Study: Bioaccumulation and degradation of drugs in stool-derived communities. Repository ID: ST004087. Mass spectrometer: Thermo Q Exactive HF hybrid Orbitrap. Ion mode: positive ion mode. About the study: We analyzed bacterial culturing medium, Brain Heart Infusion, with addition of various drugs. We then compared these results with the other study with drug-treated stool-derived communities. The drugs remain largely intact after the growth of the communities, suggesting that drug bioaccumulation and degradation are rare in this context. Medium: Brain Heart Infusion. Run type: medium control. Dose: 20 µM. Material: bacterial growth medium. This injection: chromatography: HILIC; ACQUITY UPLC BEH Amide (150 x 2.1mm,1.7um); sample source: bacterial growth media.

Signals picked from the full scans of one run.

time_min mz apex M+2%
2.19 253.1185 4.2e5 -
2.19 498.3289 4.1e5 -
2.19 60.5469 4.1e5 -
2.19 314.1497 4.0e5 -
2.19 336.1378 3.7e5 -
2.19 317.1711 3.6e5 -
2.19 724.4018 3.6e5 -
2.19 425.2762 3.3e5 -
2.19 207.0878 4.0e6 -
2.19 455.2618 3.7e6 -
2.19 229.0642 3.0e6 -
2.19 303.1063 2.5e6 -
2.19 305.1499 1.4e6 -
2.19 548.2579 1.4e6 -
2.19 461.3337 1.2e6 -
2.19 378.1661 1.0e6 -
2.19 210.1601 9.2e5 -
2.19 259.1656 8.5e5 -
2.19 321.1448 7.7e5 -
2.19 419.1903 7.1e5 -
2.19 181.0720 6.6e5 -
2.19 99.3006 6.1e5 -
2.19 399.2732 6.0e5 -
2.19 170.0924 5.8e5 -
2.19 414.2351 5.6e5 -
2.19 349.1761 5.5e5 -
2.19 477.2715 5.4e5 -
2.19 240.1231 5.4e5 -
2.19 519.2929 4.7e5 -
2.19 282.1815 4.5e5 -
2.19 436.2194 4.2e5 -
2.19 243.1835 4.0e5 -
2.19 243.1343 3.8e5 -
2.19 442.2665 3.5e5 -
2.20 213.1234 4.3e6 -
2.20 115.0868 2.9e6 -
2.20 153.0540 2.0e6 -
2.20 376.1605 1.8e6 -
2.20 258.1087 1.7e6 -
2.20 181.0972 1.4e6 -
2.20 236.1759 1.2e6 -
2.20 225.0872 1.1e6 -
2.20 428.2504 8.4e5 -
2.20 355.1614 8.4e5 -
2.20 182.0812 7.9e5 -
2.20 358.2087 7.5e5 -
2.20 210.1353 7.3e5 -
2.20 618.3615 7.3e5 -
2.20 135.0303 7.1e5 -
2.20 210.1105 7.0e5 -
2.20 526.2710 6.8e5 -
2.20 259.1291 6.6e5 -
2.20 441.2232 6.2e5 -
2.20 264.2436 5.5e5 -
2.20 172.9564 5.5e5 -
2.20 379.1977 5.4e5 -
2.20 441.2460 4.2e5 -
2.20 99.3027 4.0e5 -
2.20 228.1346 3.9e5 -
2.20 62.0357 3.9e5 -
2.20 339.1665 3.8e5 -
2.20 394.1769 3.8e5 -
2.20 720.3811 3.7e5 -
2.21 251.1140 3.4e6 -
2.21 185.1285 2.4e6 -
2.21 239.1391 1.5e6 -
2.21 271.1653 1.4e6 -
2.21 240.1708 1.3e6 -
2.21 335.1459 1.3e6 -
2.21 88.0761 1.2e6 -
2.21 268.1041 1.2e6 -
2.21 209.1286 1.1e6 -
2.21 140.0819 1.1e6 -
2.21 346.2339 1.1e6 -
2.21 258.1339 8.7e5 -
2.21 547.2977 8.5e5 -
2.21 185.0922 8.3e5 -
2.21 302.1711 7.7e5 -
2.21 351.2026 6.2e5 -
2.21 232.1291 5.3e5 -
2.21 236.0589 5.2e5 -
2.21 190.1074 4.9e5 -
2.21 145.1337 4.9e5 -
2.21 183.0765 4.8e5 -
2.21 70.0656 4.8e5 -
2.21 415.2189 4.3e5 -
2.21 362.7052 3.6e5 -
2.21 273.1559 3.4e5 -
2.21 274.1396 3.4e5 -
2.22 689.4350 2.6e6 10
2.22 404.1332 2.6e6 -
2.22 358.1430 2.4e6 -
2.22 235.0748 1.9e6 -
2.22 604.3456 1.6e6 -
2.22 429.2349 1.0e6 -
2.22 484.3131 9.3e5 -
2.22 217.1182 9.2e5 -
2.22 232.1677 7.0e5 -
2.22 279.6679 6.5e5 -
2.22 217.1547 6.3e5 -
2.22 199.1078 6.1e5 -
2.22 150.0584 5.9e5 -
2.22 250.1188 5.5e5 -
2.22 189.1234 4.9e5 -
2.22 123.0555 4.8e5 -
2.22 318.1659 4.1e5 -
2.22 368.2182 3.7e5 -
2.22 344.1817 2.7e6 -
2.22 225.1235 1.4e6 -
2.22 345.2211 1.3e6 -
2.22 317.1819 1.1e6 -
2.22 235.1440 7.5e5 -
2.22 193.0972 5.8e5 -
2.22 653.3400 4.9e5 -
2.22 132.5721 4.7e5 -
2.22 132.5753 3.9e5 -
2.22 302.6765 3.8e5 -
2.22 265.6524 3.7e5 -
2.23 233.1034 2.2e6 -
2.23 203.1293 1.1e6 -
2.23 162.0762 7.1e5 -
2.23 228.1232 5.8e5 -
2.23 559.3470 4.8e5 -
2.23 291.1341 4.4e5 -
2.23 272.1243 3.5e5 -
2.24 338.1823 2.1e6 -
2.24 419.2322 1.9e6 -
2.24 279.0979 1.0e6 -
2.24 499.0574 4.5e5 -
2.24 136.0758 3.6e5 -
2.24 288.1347 3.3e5 -
2.24 713.0672 3.8e6 -
2.24 715.0642 3.0e6 61
2.24 711.0700 3.0e6 -
2.24 343.1877 2.6e6 -
2.24 63.5394 2.0e6 -
2.24 709.0731 1.5e6 -
2.24 329.1498 1.2e6 -
2.24 474.2350 9.9e5 -
2.24 719.0582 7.1e5 -
2.24 338.0502 6.2e5 -
2.24 334.1398 5.3e5 -
2.24 446.0539 4.9e5 -
2.24 171.1129 4.9e5 -
2.24 340.0474 4.2e5 -
2.24 552.0608 4.0e5 -
2.24 707.0755 3.6e5 -
2.24 497.0605 3.4e5 -
2.25 132.0656 3.0e6 -
2.25 160.1081 2.3e6 -
2.25 146.0812 1.5e6 -
2.25 185.0557 1.1e6 -
2.25 229.0832 6.4e5 -
2.25 427.2072 5.1e5 -
2.25 169.0608 3.6e5 -
2.26 202.0823 2.8e6 -
2.26 247.1080 2.1e6 -
2.26 375.1913 1.2e6 -
2.26 336.1919 1.2e6 -
2.26 332.1273 7.1e5 -
2.26 213.0868 6.1e5 -
2.26 496.2769 4.7e5 -
2.26 261.1261 3.5e5 -
2.26 279.1375 3.8e6 -
2.26 273.1917 2.0e6 -
2.26 490.2764 1.2e6 -
2.26 157.1085 1.2e6 -
2.26 167.0815 9.6e5 -
2.26 417.2166 6.4e5 -
2.26 130.0500 6.3e5 -
2.26 371.1928 6.1e5 -
2.26 86.9090 5.5e5 -
2.26 257.1498 5.2e5 -
2.26 249.1238 4.7e5 -
2.27 229.0642 4.5e6 -
2.27 141.1023 3.3e6 -
2.27 216.0979 3.0e6 -
2.27 196.0969 1.9e6 -
2.27 84.9117 1.4e6 -
2.27 287.1716 1.4e6 -
2.27 159.1241 1.3e6 -
2.27 63.7903 1.3e6 -
2.27 253.0298 1.1e6 -
2.27 110.0716 9.4e5 -
2.27 223.1075 5.5e5 -
2.27 321.1557 4.5e5 -
2.27 712.4133 4.5e5 -
2.27 201.1237 3.9e5 -
2.27 194.1289 3.8e5 -
2.28 227.1391 3.4e6 -
2.28 260.1429 3.3e6 -
2.28 84.0812 2.4e6 -
2.28 408.2241 1.7e6 -
2.28 477.2377 1.5e6 -
2.28 269.1260 1.0e6 -
2.28 189.1134 7.6e5 -
2.28 601.3350 7.5e5 -
2.28 112.8960 4.0e6 -
2.28 114.8930 1.4e6 -
2.28 145.1084 1.4e6 -
